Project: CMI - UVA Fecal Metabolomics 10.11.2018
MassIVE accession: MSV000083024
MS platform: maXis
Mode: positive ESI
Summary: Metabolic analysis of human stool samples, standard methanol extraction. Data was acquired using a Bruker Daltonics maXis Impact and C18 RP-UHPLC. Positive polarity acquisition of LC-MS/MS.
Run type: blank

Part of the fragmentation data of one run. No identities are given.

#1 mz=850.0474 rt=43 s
S (40-100%)	808.004
M (10-40%)	245.942; 675.978; 809.001
W (0-10%)	119.011; 185.947; 203.952; 216.953; 233.988; 243.941; 267.057; 282.285; 299.953; 411.828; 471.974; 563.984; 693.990; 810.002

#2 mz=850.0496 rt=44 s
S (40-100%)	808.001
M (10-40%)	299.927; 675.991; 809.010
W (0-10%)	175.988; 236.959; 245.938; 246.919; 247.934; 431.939; 574.010

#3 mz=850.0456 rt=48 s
S (40-100%)	808.005
M (10-40%)	245.933; 675.979; 809.007
W (0-10%)	185.947; 227.925; 246.907; 317.942; 330.883; 474.952; 563.964; 583.969; 655.970; 656.979; 850.046

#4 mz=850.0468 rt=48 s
S (40-100%)	807.998
M (10-40%)	809.007; 850.041
W (0-10%)	165.943; 188.921; 212.911; 225.934; 227.925; 245.936; 270.919; 543.964; 580.599; 584.978; 620.282; 655.966; 668.470; 675.989; 695.990

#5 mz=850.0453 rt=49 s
S (40-100%)	807.997
M (10-40%)	134.990; 212.917; 245.937; 675.992; 808.997; 850.037
W (0-10%)	175.985; 230.923; 247.928; 248.916; 252.851; 256.967; 319.934; 359.950; 482.986; 676.992; 807.818

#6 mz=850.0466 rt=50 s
S (40-100%)	808.003
M (10-40%)	675.985; 809.004; 850.053
W (0-10%)	92.028; 154.991; 175.988; 221.953; 229.923; 245.935; 248.913; 320.915; 328.939; 337.941; 355.949; 543.962; 678.971; 810.008

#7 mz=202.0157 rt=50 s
S (40-100%)	84.960; 97.970; 136.953; 159.968
M (10-40%)	100.966; 118.942; 125.962; 128.932; 128.948; 131.970; 141.958; 148.977; 154.962; 177.012; 178.965; 181.953; 184.018; 186.080

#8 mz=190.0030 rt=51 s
S (40-100%)	84.958; 181.037
M (10-40%)	102.968; 105.033; 120.979; 121.972; 125.001; 125.986; 130.967; 143.982; 144.001; 144.956; 145.016; 159.970; 161.958; 162.969; 166.975
W (0-10%)	97.026

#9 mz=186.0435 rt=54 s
S (40-100%)	84.959
M (10-40%)	113.964; 116.971; 125.985; 132.968; 162.010; 181.040; 181.981
W (0-10%)	87.044; 102.962; 114.957; 125.960; 130.966; 138.970; 143.995; 144.999; 149.018; 170.121

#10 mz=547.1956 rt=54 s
S (40-100%)	337.102
M (10-40%)	283.867; 338.107
W (0-10%)	151.146; 182.003; 196.949; 212.982; 233.087; 238.960; 271.161; 327.185; 337.048; 347.985; 370.032; 399.994; 413.949; 434.861; 438.933

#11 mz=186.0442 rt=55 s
S (40-100%)	84.960
M (10-40%)	84.044; 110.036; 117.979; 125.983; 143.999; 153.061; 156.967; 181.040
W (0-10%)	83.048; 91.932; 116.945; 116.973; 141.960; 143.962; 146.998; 172.033; 181.946

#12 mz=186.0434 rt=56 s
S (40-100%)	84.960
M (10-40%)	102.970; 116.965; 138.998; 143.996; 163.945; 181.041
W (0-10%)	81.063; 98.974; 105.027; 113.947; 114.957; 128.987; 139.040; 145.049; 153.054; 161.967; 163.024

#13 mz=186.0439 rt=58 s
S (40-100%)	84.960
M (10-40%)	117.984; 143.960; 143.997; 145.017
W (0-10%)	93.034; 97.065; 98.023; 113.962; 125.982; 127.974; 128.054; 136.986; 155.037; 163.039; 163.967; 168.115; 169.017

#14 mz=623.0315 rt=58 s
S (40-100%)	212.915; 229.923; 247.931; 269.937; 274.933; 477.992; 623.029
M (10-40%)	146.968; 228.912; 232.923; 244.925; 245.937; 248.917; 289.938; 311.949; 331.950; 540.015; 558.021

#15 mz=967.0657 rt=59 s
S (40-100%)	922.021
M (10-40%)	191.967; 229.909; 264.991; 291.935; 307.827; 312.079; 317.934; 355.057; 449.478; 562.987; 590.889; 677.955; 709.731; 733.492; 802.982; 854.364; 923.009

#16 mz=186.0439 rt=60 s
S (40-100%)	84.959
M (10-40%)	113.965; 116.972; 167.102; 181.024
W (0-10%)	92.943; 101.000; 115.044; 118.060; 118.962; 125.059; 125.986; 126.967; 131.973; 141.022; 143.997; 147.083; 163.039

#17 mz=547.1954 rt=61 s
S (40-100%)	337.107
M (10-40%)	168.935; 233.075; 274.945; 285.987; 338.107; 367.004; 426.928; 443.096
W (0-10%)	199.064; 202.865; 228.898; 452.484; 458.841; 463.873; 467.275; 509.493; 518.980

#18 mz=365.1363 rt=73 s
S (40-100%)	365.133
M (10-40%)	86.062; 105.035; 108.044; 215.034; 223.097; 243.100; 265.868
W (0-10%)	113.058; 120.994; 166.088; 235.015; 252.858; 271.800; 298.874; 301.140; 313.183; 321.866

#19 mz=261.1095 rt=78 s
S (40-100%)	261.113
M (10-40%)	149.018; 165.002; 193.004
W (0-10%)	127.001; 149.062; 160.959; 176.980; 190.992; 191.180; 197.121; 209.142; 219.046; 236.961; 247.084

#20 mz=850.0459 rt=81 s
S (40-100%)	808.000
M (10-40%)	227.924; 245.938; 248.912; 809.001
W (0-10%)	167.939; 169.992; 225.930; 236.964; 243.943; 246.922; 282.961; 293.934; 320.924; 433.247; 523.950; 543.967; 675.984

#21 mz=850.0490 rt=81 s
S (40-100%)	808.004
M (10-40%)	136.025; 149.946; 245.939; 246.922; 475.341; 583.982; 675.982; 808.991
W (0-10%)	236.956; 243.012; 248.922; 258.961; 319.943; 324.005; 650.858; 693.984; 809.927

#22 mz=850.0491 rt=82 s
S (40-100%)	808.001
M (10-40%)	227.920; 228.907; 675.993; 809.007
W (0-10%)	123.978; 164.955; 175.990; 245.935; 246.922; 249.901; 304.922; 335.943; 346.996; 353.956; 359.961; 655.992; 810.003

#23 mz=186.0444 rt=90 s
S (40-100%)	84.959
M (10-40%)	102.970; 114.954; 115.961; 143.995; 152.061; 181.018
W (0-10%)	85.962; 92.898; 113.965; 116.972; 117.980; 125.989; 127.035; 129.122; 143.955; 161.972; 161.999

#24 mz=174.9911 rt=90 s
S (40-100%)	84.958
M (10-40%)	99.080; 114.981; 118.066; 119.003; 125.002; 134.962; 141.095; 143.038; 147.000; 149.005; 151.020; 165.010; 165.958
W (0-10%)	100.984

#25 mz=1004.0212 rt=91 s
S (40-100%)	943.993
M (10-40%)	84.079; 105.035; 132.990; 298.916; 298.997; 354.884; 405.930; 538.005; 619.330; 656.073; 678.026; 751.823; 767.369; 780.859; 840.742; 944.990; 945.033

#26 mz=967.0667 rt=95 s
S (40-100%)	922.015
M (10-40%)	165.943; 243.951; 256.964; 281.039; 297.926; 359.935; 393.244; 397.376; 405.015; 405.112; 431.965; 476.970; 545.975; 572.798; 681.290; 728.310; 923.028

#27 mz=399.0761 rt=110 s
S (40-100%)	337.109; 399.078
M (10-40%)	100.995; 117.001; 149.056; 156.951; 167.101; 179.001; 198.016; 215.020; 261.102; 269.029; 285.070; 295.190; 338.114; 351.021; 371.091; 395.928

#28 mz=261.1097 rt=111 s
S (40-100%)	261.109
M (10-40%)	150.914; 151.034; 159.972; 171.010
W (0-10%)	84.958; 109.059; 112.991; 130.975; 141.955; 154.072; 159.032; 162.893; 181.121; 190.010; 197.049; 225.026

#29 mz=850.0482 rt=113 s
S (40-100%)	808.004
M (10-40%)	183.954; 675.977; 695.992; 809.002
W (0-10%)	151.019; 164.956; 225.002; 228.911; 229.930; 245.942; 247.932; 248.914; 254.964; 276.978; 320.916; 447.762; 810.001

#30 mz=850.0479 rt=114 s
S (40-100%)	808.000
M (10-40%)	245.937; 563.965; 675.982; 809.008
W (0-10%)	92.033; 149.948; 164.954; 182.876; 215.914; 233.086; 249.850; 261.109; 317.942; 348.963; 431.949; 473.997; 655.999
